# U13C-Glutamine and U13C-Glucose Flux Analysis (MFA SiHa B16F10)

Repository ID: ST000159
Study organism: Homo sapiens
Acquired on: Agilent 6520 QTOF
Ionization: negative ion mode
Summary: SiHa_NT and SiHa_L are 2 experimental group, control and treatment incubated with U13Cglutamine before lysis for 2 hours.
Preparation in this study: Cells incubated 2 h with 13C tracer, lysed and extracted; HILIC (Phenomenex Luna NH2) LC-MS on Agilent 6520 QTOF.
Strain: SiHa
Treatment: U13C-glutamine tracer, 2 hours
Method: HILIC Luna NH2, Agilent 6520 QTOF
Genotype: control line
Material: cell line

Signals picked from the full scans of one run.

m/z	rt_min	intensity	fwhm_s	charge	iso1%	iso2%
140.938	18.43	1.2e3	78	-	-	-
196.992	18.48	1.5e3	20	-	-	-
461.289	18.48	1.3e3	124	-	-	-
176.981	18.50	1.9e3	73	-	-	-
257.924	18.50	1.0e3	27	-	-	-
211.915	18.50	9.6e2	17	-	-	-
156.986	18.52	1.5e3	25	-	-	-
254.959	18.52	1.0e3	24	-	-	-
133.028	18.52	9.1e2	7	-	-	-
211.076	18.53	1.1e3	8	-	-	-
310.984	18.53	1.0e3	23	-	-	-
177.897	18.53	1.0e3	15	-	-	-
390.252	18.55	1.2e3	138	-	-	-
328.056	18.55	1.0e3	6	-	-	-
286.912	18.55	9.8e2	17	-	-	-
184.986	18.58	1.3e3	27	-	-	-
198.906	18.60	1.1e3	44	-	-	-
434.293	18.62	9.7e2	69	-	-	-
265.145	18.63	1.4e3	6	-	-	-
152.935	18.63	1.1e3	65	-	-	-
202.054	18.65	1.0e3	20	-	-	-
304.169	18.67	1.1e3	22	-	-	-
348.845	18.68	9.3e2	28	-	-	-
150.944	18.70	2.1e3	17	-	-	-
214.912	18.70	1.9e3	23	-	-	-
233.044	18.70	1.5e3	17	-	-	-
335.902	18.70	1.0e3	43	-	-	-
432.263	18.72	1.3e3	60	-	-	-
254.883	18.75	1.8e3	27	-	-	-
461.287	18.75	1.0e3	16	-	-	-
196.995	18.77	1.3e3	5	-	-	-
254.960	18.77	1.2e3	34	-	-	-
285.045	18.77	1.2e3	29	-	-	-
219.563	18.77	1.1e3	18	-	-	-
214.907	18.78	2.0e3	7	-	-	-
140.936	18.78	1.0e3	21	-	-	-
157.123	18.80	1.3e3	48	-	-	-
276.857	18.80	1.0e3	19	-	-	-
177.037	18.82	1.3e3	18	-	-	-
217.098	18.82	9.6e2	14	-	-	-
285.095	18.83	1.3e3	9	-	-	-
272.093	18.83	1.0e3	32	-	-	-
230.860	18.85	2.1e3	145	-	-	-
192.069	18.85	1.4e3	21	-	-	-
253.021	18.87	1.9e3	138	-	-	-
473.287	18.87	1.1e3	92	-	-	-
192.951	18.90	1.7e3	50	-	-	-
285.099	18.90	1.4e3	22	-	-	-
152.932	18.92	1.0e3	14	-	-	-
174.059	18.93	1.9e3	94	-	-	-
275.107	18.93	1.3e3	72	-	-	-
146.030	18.93	1.2e3	52	-	-	-
338.899	18.93	9.2e2	5	-	-	-
146.033	18.95	1.1e3	12	-	-	-
193.048	18.95	9.7e2	11	-	-	-
403.998	18.97	1.6e3	20	-	-	-
208.070	18.97	1.3e3	75	-	-	-
328.058	18.97	9.3e2	31	-	-	-
424.977	18.98	1.7e3	15	-	-	-
247.048	18.98	1.1e3	16	-	-	-
157.123	18.98	1.0e3	35	-	-	-
308.886	18.98	9.1e2	5	-	-	-
440.950	19.00	2.6e3	21	1	15	-
330.900	19.02	1.3e3	9	-	-	-
155.060	19.02	1.1e3	91	-	-	-
150.943	19.03	2.2e3	29	-	-	-
291.097	19.05	9.0e2	34	-	-	-
236.862	19.07	3.1e3	119	-	-	-
134.971	19.07	1.6e3	92	-	-	-
196.993	19.07	1.5e3	77	-	-	-
263.008	19.08	2.4e3	33	-	-	-
503.997	19.08	1.5e3	19	1	27	-
177.896	19.08	1.0e3	14	-	-	-
404.235	19.08	9.1e2	15	-	-	-
214.910	19.10	2.6e3	11	-	-	-
270.927	19.10	2.1e3	10	-	-	-
485.960	19.10	1.4e3	11	-	-	-
177.040	19.12	1.6e3	31	-	-	-
285.046	19.12	1.2e3	17	-	-	-
211.075	19.12	9.3e2	22	-	-	-
233.045	19.13	1.3e3	15	-	-	-
250.869	19.13	1.2e3	38	-	-	-
459.304	19.13	1.1e3	7	-	-	-
501.932	19.15	1.1e3	22	-	-	-
134.046	19.15	9.3e2	16	-	-	-
346.055	19.17	1.9e3	22	-	-	-
489.288	19.17	1.1e3	6	-	-	-
354.852	19.17	9.4e2	7	-	-	-
134.935	19.18	1.2e3	29	-	-	-
235.111	19.18	1.0e3	67	-	-	-
252.867	19.18	8.9e2	11	-	-	-
214.913	19.20	2.3e3	48	-	-	-
293.892	19.20	1.9e3	41	-	-	-
461.290	19.20	1.2e3	183	-	-	-
489.280	19.22	9.5e2	10	-	-	-
332.853	19.23	1.2e3	22	-	-	-
211.080	19.23	9.0e2	22	-	-	-
192.951	19.25	1.8e3	23	-	-	-
285.095	19.25	1.1e3	10	-	-	-
249.019	19.28	2.2e3	60	-	-	-
459.304	19.28	1.0e3	8	-	-	-
156.987	19.30	1.6e3	20	-	-	-
475.302	19.30	1.3e3	132	-	-	-
247.046	19.30	9.1e2	15	-	-	-
337.898	19.32	1.3e3	75	-	-	-
193.051	19.32	1.1e3	13	-	-	-
275.104	19.32	9.8e2	6	-	-	-
308.883	19.32	9.3e2	40	-	-	-
412.820	19.32	9.1e2	7	-	-	-
146.032	19.35	1.1e3	8	-	-	-
230.907	19.35	1.0e3	25	-	-	-
273.883	19.37	2.7e3	282	-	-	-
117.929	19.37	1.2e3	11	-	-	-
330.896	19.37	1.2e3	16	-	-	-
211.912	19.37	1.0e3	21	-	-	-
134.932	19.38	1.4e3	8	-	-	-
254.957	19.38	1.0e3	35	-	-	-
286.912	19.40	1.3e3	38	-	-	-
432.265	19.40	1.3e3	68	-	-	-
304.170	19.40	1.2e3	53	-	-	-
235.181	19.40	1.1e3	51	-	-	-
434.289	19.40	9.8e2	15	-	-	-
489.287	19.40	9.3e2	6	-	-	-
866.860	19.40	9.2e2	21	2	65	-
291.100	19.42	1.0e3	27	-	-	-
119.136	19.43	1.1e3	8	-	-	-
351.860	19.43	8.9e2	30	-	-	-
304.059	19.45	1.2e3	23	-	-	-
1030.011	19.47	3.2e3	5	-	-	-
307.076	19.47	2.5e3	8	-	-	-
283.264	19.47	2.4e3	5	-	-	-
395.973	19.47	1.9e3	25	-	-	-
335.903	19.47	1.2e3	40	-	-	-
866.357	19.47	1.1e3	27	-	-	-
265.145	19.47	1.1e3	9	-	-	-
417.956	19.47	9.0e2	22	-	-	-
286.909	19.48	1.2e3	14	-	-	-
311.899	19.48	1.0e3	13	-	-	-
348.849	19.48	9.4e2	8	-	-	-
94.981	19.50	2.2e3	220	-	-	-
270.927	19.50	2.0e3	10	-	-	-
172.061	19.50	1.3e3	18	-	-	-
177.034	19.52	1.1e3	9	-	-	-
379.999	19.53	1.9e3	20	-	-	-
195.030	19.53	1.6e3	17	-	-	-
344.033	19.53	1.4e3	61	-	-	-
325.076	19.53	1.1e3	21	-	-	-
303.055	19.55	2.2e3	20	-	-	-
216.052	19.55	1.6e3	24	-	-	-
360.017	19.55	1.2e3	11	-	-	-
272.091	19.55	1.0e3	40	-	-	-
177.039	19.57	1.3e3	11	-	-	-
146.033	19.57	1.3e3	30	-	-	-
192.069	19.57	1.3e3	85	-	-	-
359.021	19.57	1.2e3	24	-	-	-
433.294	19.58	2.5e3	332	-	-	-
396.863	19.60	1.9e3	53	-	-	-
285.097	19.60	1.1e3	19	-	-	-
360.021	19.60	9.4e2	15	-	-	-
176.980	19.63	1.7e3	36	-	-	-
233.043	19.63	1.5e3	19	-	-	-
308.837	19.65	2.1e3	118	-	-	-
423.276	19.65	9.1e2	17	-	-	-
312.987	19.67	9.0e2	11	-	-	-
235.108	19.68	1.1e3	4	-	-	-
212.911	19.70	2.6e3	175	-	-	-
263.007	19.70	2.5e3	46	-	-	-
285.095	19.70	1.2e3	4	-	-	-
376.944	19.72	1.4e3	14	-	-	-
170.892	19.72	9.4e2	7	-	-	-
259.921	19.72	9.0e2	34	-	-	-
214.916	19.73	2.1e3	9	-	-	-
312.892	19.75	9.8e2	16	-	-	-
177.040	19.77	1.5e3	23	-	-	-
156.987	19.77	1.4e3	9	-	-	-
270.927	19.78	2.3e3	7	-	-	-
192.951	19.78	2.0e3	6	-	-	-
155.060	19.78	1.3e3	28	-	-	-
330.883	19.80	1.3e3	14	-	-	-
806.990	19.80	1.2e3	63	-	-	-
475.303	19.80	1.2e3	34	-	-	-
193.904	19.80	1.1e3	26	-	-	-
177.897	19.80	1.0e3	26	-	-	-
271.098	19.82	1.4e3	93	-	-	-
176.045	19.83	2.7e3	175	-	-	-
257.925	19.83	1.3e3	37	-	-	-
211.075	19.85	1.0e3	16	-	-	-
463.275	19.85	8.9e2	33	-	-	-
330.899	19.87	1.3e3	14	-	-	-
233.044	19.90	1.4e3	15	-	-	-
479.972	19.90	1.2e3	23	-	-	-
275.106	19.90	1.1e3	17	-	-	-
352.858	19.92	2.9e3	92	-	-	-
459.306	19.92	1.2e3	54	-	-	-
193.052	19.93	1.0e3	11	-	-	-
150.942	19.95	2.3e3	108	-	-	-
449.289	19.95	1.9e3	286	-	-	-
435.277	19.95	1.1e3	8	-	-	-
404.231	19.95	9.0e2	91	-	-	-
288.907	19.95	8.9e2	14	-	-	-
285.046	19.97	1.3e3	51	-	-	-
257.927	19.97	1.1e3	7	-	-	-
312.986	19.97	1.0e3	10	-	-	-
447.275	19.98	1.6e3	137	-	-	-
271.880	19.98	1.3e3	72	-	-	-
412.819	19.98	1.1e3	24	-	-	-
192.952	20.00	1.6e3	7	-	-	-
254.886	20.00	1.3e3	10	-	-	-
152.933	20.00	1.1e3	52	-	-	-
211.913	20.03	1.2e3	26	-	-	-
982.999	20.03	1.2e3	45	-	-	-
434.296	20.03	9.3e2	22	-	-	-
332.856	20.03	9.1e2	16	-	-	-
285.045	20.05	1.2e3	22	-	-	-
271.095	20.07	1.3e3	19	-	-	-
134.935	20.07	1.2e3	53	-	-	-
254.957	20.07	9.9e2	20	-	-	-
312.989	20.07	9.3e2	9	-	-	-
254.891	20.08	1.2e3	7	-	-	-
480.984	20.10	1.3e3	10	-	-	-
338.983	20.12	1.1e3	11	-	-	-
253.020	20.13	1.6e3	109	-	-	-
390.252	20.13	1.1e3	52	-	-	-
157.123	20.13	1.1e3	66	-	-	-
270.926	20.15	2.2e3	7	-	-	-
196.992	20.15	1.2e3	49	-	-	-
473.286	20.15	9.6e2	12	-	-	-
463.272	20.15	8.9e2	10	-	-	-
402.010	20.17	2.9e3	23	-	-	-
146.032	20.17	9.8e2	5	-	-	-
503.955	20.18	2.6e3	17	-	-	-
192.950	20.18	1.8e3	10	-	-	-
428.837	20.18	1.1e3	13	-	-	-
335.900	20.20	2.3e3	33	-	-	-
214.915	20.20	2.2e3	10	-	-	-
371.537	20.22	1.7e3	26	2	35	-
177.897	20.22	1.0e3	60	-	-	-
557.897	20.22	1.0e3	8	-	-	-
322.045	20.22	1.0e3	15	-	-	-
288.908	20.25	1.2e3	23	-	-	-
744.083	20.25	1.2e3	21	-	-	-
372.864	20.25	1.1e3	16	-	-	-
480.978	20.27	1.2e3	16	-	-	-
353.857	20.28	9.5e2	10	-	-	-
558.874	20.30	2.5e3	28	1	21	25
320.063	20.30	1.7e3	32	-	-	-
340.988	20.30	1.1e3	7	-	-	-
323.029	20.32	2.6e3	27	-	-	-
424.974	20.32	2.1e3	32	-	-	-
564.947	20.32	2.0e3	24	-	-	-
493.946	20.32	1.1e3	14	-	-	-
190.900	20.32	1.0e3	37	-	-	-
413.822	20.32	8.9e2	7	-	-	-
526.925	20.33	1.4e3	10	-	-	-
956.975	20.33	1.0e3	67	-	-	-
485.972	20.35	1.9e3	25	-	-	-
208.071	20.35	1.1e3	107	-	-	-
535.807	20.37	1.2e3	9	-	-	-
235.181	20.37	9.0e2	38	-	-	-
484.967	20.38	2.4e3	20	-	-	-
251.964	20.38	1.8e3	26	2	37	-
566.936	20.38	1.3e3	9	-	-	-
191.019	20.40	3.0e3	32	-	-	-
505.459	20.40	2.4e3	21	-	-	-
440.947	20.40	1.9e3	31	-	-	-
311.092	20.40	1.7e3	47	-	-	-
516.448	20.40	1.5e3	19	-	-	-
524.926	20.40	1.3e3	13	-	-	-
526.918	20.40	1.1e3	5	-	-	-
380.910	20.40	1.1e3	28	-	-	-
177.031	20.40	1.1e3	16	-	-	-
302.053	20.40	9.9e2	25	-	-	-
308.077	20.42	2.5e3	53	-	-	-
523.930	20.42	1.1e3	18	-	-	-
285.048	20.42	9.5e2	13	-	-	-
477.840	20.42	9.2e2	24	-	-	-
356.853	20.43	1.4e3	14	-	-	-
299.957	20.43	1.1e3	20	-	-	-
201.026	20.43	9.9e2	32	-	-	-
543.412	20.43	9.1e2	11	-	-	-
311.469	20.45	2.3e3	31	-	-	-
176.977	20.45	1.7e3	34	-	-	-
276.882	20.45	1.6e3	20	-	-	-
524.436	20.45	1.4e3	26	-	-	-
536.806	20.45	1.3e3	32	-	-	-
159.893	20.45	1.2e3	55	-	-	-
475.304	20.45	9.8e2	24	-	-	-
455.835	20.45	9.0e2	22	-	-	-
436.969	20.47	2.3e3	41	1	33	-
623.942	20.47	2.2e3	30	-	-	-
547.944	20.47	2.1e3	27	-	-	-
330.900	20.47	1.5e3	24	-	-	-
645.920	20.47	1.4e3	30	-	-	-
580.864	20.47	1.3e3	23	-	-	-
253.021	20.47	1.3e3	12	-	-	-
236.863	20.47	1.2e3	15	-	-	-
158.927	20.48	2.5e3	34	-	-	-
578.816	20.48	1.3e3	29	-	-	-
517.968	20.48	1.2e3	13	-	-	-
554.925	20.48	9.8e2	21	1	55	-
500.844	20.48	9.7e2	29	-	-	-
380.445	20.48	9.1e2	7	-	-	-
552.817	20.50	1.4e3	30	-	-	-
567.923	20.50	1.3e3	23	-	-	-
428.838	20.50	1.0e3	25	-	-	-
260.916	20.50	1.0e3	15	-	-	-
458.829	20.50	1.0e3	28	-	-	-
526.926	20.50	9.7e2	12	-	-	-
288.913	20.50	9.4e2	11	-	-	-
312.469	20.50	9.2e2	13	-	-	-
399.864	20.50	9.1e2	11	-	-	-
489.988	20.50	9.1e2	12	-	-	-
449.104	20.52	2.9e3	17	1	24	-
354.857	20.52	2.5e3	43	1	30	-
263.998	20.52	2.3e3	12	-	-	-
473.845	20.52	2.0e3	30	-	-	-
566.930	20.52	1.7e3	29	-	-	-
693.724	20.52	1.6e3	17	2	61	-
625.934	20.52	1.2e3	28	-	-	-
416.267	20.52	1.1e3	12	-	-	-
259.921	20.52	1.0e3	43	-	-	-
549.945	20.53	2.6e3	30	-	-	-
663.900	20.53	1.3e3	32	1	50	34
265.002	20.53	1.1e3	9	-	-	-
536.444	20.53	9.7e2	21	-	-	-
356.994	20.53	9.4e2	37	-	-	-
195.032	20.55	3.0e3	52	-	-	-
603.908	20.55	1.9e3	18	-	-	-
588.975	20.55	1.5e3	28	-	-	-
408.010	20.55	1.4e3	26	1	38	-
318.889	20.55	1.2e3	26	-	-	-
457.834	20.55	1.1e3	23	-	-	-
589.972	20.55	9.7e2	27	-	-	-
403.554	20.55	9.5e2	13	-	-	-
311.965	20.55	9.5e2	8	-	-	-
545.944	20.57	3.1e3	31	1	48	-
662.904	20.57	1.3e3	31	-	-	-
663.893	20.57	1.1e3	13	1	62	-
302.464	20.57	9.4e2	20	-	-	-
535.949	20.58	1.9e3	28	-	-	-
272.090	20.58	1.7e3	55	-	-	-
463.976	20.58	1.5e3	26	-	-	-
276.878	20.58	1.3e3	25	-	-	-
500.838	20.58	1.1e3	32	-	-	-
254.958	20.58	1.1e3	14	-	-	-
624.943	20.58	9.2e2	32	-	-	-
427.024	20.60	3.1e3	33	-	-	-
264.476	20.60	1.6e3	20	-	-	-
739.879	20.60	1.2e3	29	-	-	-
347.059	20.60	1.0e3	36	-	-	-
230.859	20.60	1.0e3	5	-	-	-
431.834	20.60	8.9e2	27	-	-	-
603.903	20.62	1.7e3	13	-	-	-
318.884	20.62	1.5e3	11	-	-	-
372.865	20.62	1.3e3	13	-	-	-
338.982	20.62	1.1e3	33	-	-	-
350.458	20.63	2.0e3	33	1	33	-
567.919	20.63	1.1e3	13	-	-	-
461.294	20.63	9.8e2	8	-	-	-
275.881	20.63	9.6e2	39	-	-	-
330.995	20.63	9.4e2	27	-	-	-
448.998	20.65	1.1e3	29	-	-	-
265.008	20.65	1.0e3	10	-	-	-
350.954	20.65	9.6e2	12	2	69	-
371.868	20.67	1.6e3	65	-	-	-
312.984	20.67	1.4e3	48	-	-	-
176.975	20.67	1.4e3	12	-	-	-
439.876	20.67	9.8e2	52	-	-	-
264.474	20.67	9.0e2	11	-	-	-
263.995	20.68	1.6e3	11	-	-	-
583.914	20.68	9.2e2	6	-	-	-
288.908	20.70	1.2e3	12	-	-	-
271.098	20.72	1.2e3	22	-	-	-
198.951	20.72	9.1e2	13	-	-	-
309.083	20.73	9.8e2	27	-	-	-
351.859	20.75	1.0e3	49	-	-	-
364.886	20.77	9.5e2	12	-	-	-
236.863	20.78	1.4e3	17	-	-	-
193.052	20.78	1.3e3	26	-	-	-
390.251	20.82	1.1e3	22	-	-	-
459.306	20.83	1.1e3	34	-	-	-
285.097	20.83	9.6e2	30	-	-	-
285.045	20.85	1.2e3	42	-	-	-
271.883	20.85	9.8e2	4	-	-	-
177.038	20.87	1.2e3	8	-	-	-
428.836	20.87	1.1e3	22	-	-	-
432.263	20.87	1.0e3	82	-	-	-
143.108	20.87	8.9e2	42	-	-	-
254.959	20.88	1.1e3	32	-	-	-
416.267	20.90	1.1e3	8	-	-	-
271.097	20.90	1.0e3	44	-	-	-
212.911	20.92	2.4e3	11	-	-	-
177.034	20.92	1.0e3	11	-	-	-
196.993	20.95	1.2e3	50	-	-	-
260.919	20.97	8.9e2	6	-	-	-
475.303	20.98	1.0e3	22	-	-	-
330.848	21.00	1.2e3	31	-	-	-
211.915	21.00	1.2e3	91	-	-	-
214.912	21.02	2.5e3	75	1	19	-
275.104	21.02	1.1e3	53	-	-	-
